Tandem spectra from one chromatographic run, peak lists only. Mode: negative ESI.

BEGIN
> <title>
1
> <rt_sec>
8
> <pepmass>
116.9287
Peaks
100.9266[938]
116.9280[1000]
END

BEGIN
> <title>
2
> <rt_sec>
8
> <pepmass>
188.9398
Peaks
126.9060[1000]
END

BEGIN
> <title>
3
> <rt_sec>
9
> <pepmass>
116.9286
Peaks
100.9272[382]
116.9286[1000]
END

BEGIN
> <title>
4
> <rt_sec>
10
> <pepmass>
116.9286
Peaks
100.9238[462]
116.9277[1000]
END

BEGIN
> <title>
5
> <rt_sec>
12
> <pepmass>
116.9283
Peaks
100.9277[351]
116.9284[1000]
END

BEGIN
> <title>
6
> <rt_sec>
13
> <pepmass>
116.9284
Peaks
100.9261[350]
116.9281[1000]
END

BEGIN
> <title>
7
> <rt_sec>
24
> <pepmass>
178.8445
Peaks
100.9263[157]
178.8441[1000]
END

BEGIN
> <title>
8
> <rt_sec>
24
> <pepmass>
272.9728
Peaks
124.9913[1000]
125.9954[138]
129.0174[149]
161.9822[80]
END

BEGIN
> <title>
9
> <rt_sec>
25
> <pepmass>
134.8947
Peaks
134.8949[1000]
END

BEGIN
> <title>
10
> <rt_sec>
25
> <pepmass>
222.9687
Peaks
106.9824[556]
124.0074[556]
126.0208[1000]
141.0187[839]
END

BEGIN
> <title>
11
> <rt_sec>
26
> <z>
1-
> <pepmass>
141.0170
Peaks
140.8718[1000]
END

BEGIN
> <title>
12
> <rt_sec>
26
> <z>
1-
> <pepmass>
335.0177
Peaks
113.0253[363]
124.0056[588]
124.9915[461]
126.9054[510]
126.9968[431]
141.0030[735]
180.8314[382]
182.8244[755]
184.8226[824]
253.0946[1000]
275.0612[412]
END

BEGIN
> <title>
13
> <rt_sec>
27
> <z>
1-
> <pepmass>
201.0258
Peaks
113.0444[438]
115.0042[448]
157.0345[1000]
END

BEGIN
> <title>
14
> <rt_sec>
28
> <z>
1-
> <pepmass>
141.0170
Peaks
140.8717[1000]
END

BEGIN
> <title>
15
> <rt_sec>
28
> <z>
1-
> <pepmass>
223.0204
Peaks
124.0065[593]
124.0103[593]
124.9928[494]
141.0180[1000]
END

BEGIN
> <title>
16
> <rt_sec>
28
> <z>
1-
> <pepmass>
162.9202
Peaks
124.0041[1000]
END

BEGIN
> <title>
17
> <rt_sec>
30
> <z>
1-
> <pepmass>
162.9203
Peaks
162.9613[1000]
END

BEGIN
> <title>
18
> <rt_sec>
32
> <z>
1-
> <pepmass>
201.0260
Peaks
113.0469[556]
156.8882[533]
157.0375[1000]
END

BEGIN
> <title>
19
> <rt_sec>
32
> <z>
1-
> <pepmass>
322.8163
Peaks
126.9047[827]
132.9356[428]
138.0238[633]
141.0179[439]
172.8415[755]
174.8414[1000]
180.8293[418]
184.8238[469]
184.9336[612]
243.0997[459]
END

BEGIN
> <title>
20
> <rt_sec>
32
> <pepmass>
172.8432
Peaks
102.9854[95]
114.0231[150]
126.8947[705]
126.9052[123]
128.3634[95]
128.8941[877]
130.8906[227]
155.0472[100]
170.8439[409]
170.9442[218]
172.8421[1000]
END

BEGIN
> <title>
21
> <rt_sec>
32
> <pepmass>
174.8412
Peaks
126.9053[97]
128.8936[1000]
130.8925[296]
131.0833[178]
152.2449[116]
172.8429[600]
172.9454[83]
174.8406[318]
END

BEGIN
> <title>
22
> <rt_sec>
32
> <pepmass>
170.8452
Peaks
126.8961[839]
128.0373[117]
128.8942[1000]
130.0880[168]
168.9475[460]
170.8450[399]
END

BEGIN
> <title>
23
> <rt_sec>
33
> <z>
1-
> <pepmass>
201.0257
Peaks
113.0477[277]
114.0477[101]
157.0357[1000]
158.0373[131]
END

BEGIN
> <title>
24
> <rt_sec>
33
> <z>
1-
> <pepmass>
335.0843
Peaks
125.9961[116]
126.9049[1000]
126.9878[116]
141.0051[312]
142.0077[272]
161.0427[116]
187.0594[116]
198.7999[125]
253.0954[605]
261.1050[125]
275.0635[501]
END

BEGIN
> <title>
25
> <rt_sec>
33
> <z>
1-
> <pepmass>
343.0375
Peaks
107.9556[63]
124.9905[80]
126.9051[475]
138.0237[254]
157.0330[186]
178.9806[63]
198.8853[54]
201.0261[1000]
202.0280[278]
217.7724[60]
253.0938[83]
264.8875[54]
END

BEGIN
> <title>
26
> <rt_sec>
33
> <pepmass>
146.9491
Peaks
118.9557[585]
146.9501[1000]
END

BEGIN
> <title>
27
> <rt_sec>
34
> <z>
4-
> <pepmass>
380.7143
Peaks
124.0080[33]
124.9916[214]
126.9052[1000]
380.7138[141]
END

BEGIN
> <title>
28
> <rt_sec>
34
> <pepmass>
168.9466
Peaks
168.9471[1000]
END

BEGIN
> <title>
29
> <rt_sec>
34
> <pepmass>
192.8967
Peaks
118.9148[57]
120.9120[1000]
192.8963[130]
END

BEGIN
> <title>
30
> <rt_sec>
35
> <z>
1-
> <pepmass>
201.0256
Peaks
113.0456[193]
157.0342[1000]
158.0371[202]
159.0141[115]
END

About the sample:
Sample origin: Asparagopsis taxiformis
Acquired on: Bruker timsTOF
Extract: crude extract
Material: gametophyte thalli
Sampling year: 2022
Time: Spring
Run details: site: Shikmona; month: 4
Project: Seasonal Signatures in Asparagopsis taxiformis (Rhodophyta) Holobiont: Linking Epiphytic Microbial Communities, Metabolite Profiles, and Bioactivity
